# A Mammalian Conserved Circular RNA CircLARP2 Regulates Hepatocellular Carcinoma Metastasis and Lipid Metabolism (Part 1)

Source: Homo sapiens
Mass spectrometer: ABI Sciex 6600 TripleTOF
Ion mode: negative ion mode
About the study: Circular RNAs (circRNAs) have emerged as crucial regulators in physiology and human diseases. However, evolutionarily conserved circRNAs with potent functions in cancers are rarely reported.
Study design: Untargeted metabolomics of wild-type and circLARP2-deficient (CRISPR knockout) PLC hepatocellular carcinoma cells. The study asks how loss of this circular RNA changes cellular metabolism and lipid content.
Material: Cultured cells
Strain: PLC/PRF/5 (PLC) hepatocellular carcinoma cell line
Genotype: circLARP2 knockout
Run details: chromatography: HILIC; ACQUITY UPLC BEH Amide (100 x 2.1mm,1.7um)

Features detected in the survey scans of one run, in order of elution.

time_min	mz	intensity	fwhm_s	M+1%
13.56	938.693	2.0e5	12	-
13.56	372.903	1.3e5	12	-
13.56	1032.650	9.5e4	7	-
13.56	264.935	8.8e4	13	-
13.58	242.944	1.1e6	21	5
13.58	684.618	7.0e5	8	51
13.58	962.691	4.7e5	9	70
13.58	378.920	4.6e5	12	-
13.58	203.060	3.0e5	37	-
13.58	674.589	1.5e5	8	36
13.58	691.555	1.4e5	7	-
13.58	452.925	1.4e5	11	-
13.58	717.618	1.3e5	7	54
13.58	294.954	1.1e5	9	-
13.58	232.915	1.1e5	13	-
13.58	218.983	1.0e5	16	-
13.60	248.961	7.8e5	13	-
13.60	310.932	6.7e5	13	-
13.60	316.949	6.4e5	9	-
13.60	304.915	4.2e5	14	-
13.60	812.621	3.5e5	8	55
13.60	936.679	3.4e5	7	53
13.60	638.613	3.0e5	6	46
13.60	660.597	2.8e5	7	44
13.60	446.907	2.0e5	9	-
13.60	934.655	1.8e5	8	52
13.60	841.572	1.5e5	10	-
13.60	440.890	1.4e5	9	-
13.60	872.570	1.3e5	29	87
13.60	306.920	1.2e5	13	-
13.60	1074.733	1.2e5	5	-
13.60	514.895	1.2e5	8	-
13.60	300.903	1.0e5	8	-
13.60	1030.679	1.0e5	5	-
13.60	880.608	9.8e4	8	-
13.60	362.942	9.2e4	11	-
13.60	990.680	8.9e4	9	91
13.61	730.579	7.7e5	7	50
13.61	892.570	6.2e5	7	47
13.61	822.688	4.0e5	6	61
13.61	1006.744	3.2e5	7	61
13.61	662.613	3.1e5	10	37
13.61	384.937	3.0e5	8	-
13.61	960.558	2.9e5	7	42
13.61	886.553	2.8e5	10	43
13.61	954.541	2.3e5	9	47
13.61	814.553	2.0e5	9	58
13.61	940.663	1.8e5	12	-
13.61	226.967	1.8e5	22	-
13.61	798.566	1.5e5	6	38
13.61	288.938	1.4e5	15	-
13.61	1028.546	1.2e5	8	62
13.61	339.201	1.0e5	28	-
13.61	960.741	9.8e4	7	-
13.61	520.912	9.4e4	7	-
13.63	866.668	1.1e6	11	56
13.63	708.618	3.0e5	16	54
13.63	850.598	2.8e5	17	55
13.63	893.688	1.2e5	12	-
13.63	1022.529	1.2e5	7	47
13.63	238.932	1.1e5	10	-
13.63	1004.665	1.1e5	9	-
13.63	918.586	1.0e5	7	51
13.63	656.579	9.8e4	8	-
13.63	1002.643	9.2e4	8	60
13.65	606.586	1.1e6	6	45
13.65	720.579	3.8e5	6	48
13.65	786.605	2.9e5	10	51
13.65	1397.894	2.4e5	10	89
13.65	634.580	1.1e5	6	-
13.65	1465.881	1.1e5	16	77
13.65	623.528	1.0e5	10	-
13.65	1165.772	1.0e5	12	63
13.65	802.614	9.3e4	5	68
13.67	692.623	9.7e5	13	47
13.67	1112.749	7.1e5	7	72
13.67	978.651	4.8e5	6	61
13.67	864.673	4.3e5	7	56
13.67	873.716	2.0e5	4	-
13.67	1180.736	1.9e5	6	68
13.67	1034.732	1.9e5	6	-
13.67	694.596	1.6e5	6	-
13.67	646.617	1.5e5	9	-
13.67	658.617	1.2e5	7	55
13.67	837.625	1.2e5	5	55
13.67	1046.639	1.1e5	5	81
13.67	1554.270	9.7e4	4	119
13.68	998.756	1.1e6	6	62
13.68	704.623	1.0e6	7	47
13.68	942.691	6.5e5	6	60
13.68	682.601	4.2e5	7	57
13.68	892.685	2.2e5	11	-
13.68	1235.840	2.1e5	18	77
13.68	891.684	2.0e5	18	-
13.68	1024.648	1.3e5	8	63
13.68	926.633	1.1e5	4	-
13.70	956.661	4.6e5	9	64
13.70	636.597	3.7e5	7	-
13.70	265.149	1.9e5	53	-
13.70	640.591	1.9e5	7	-
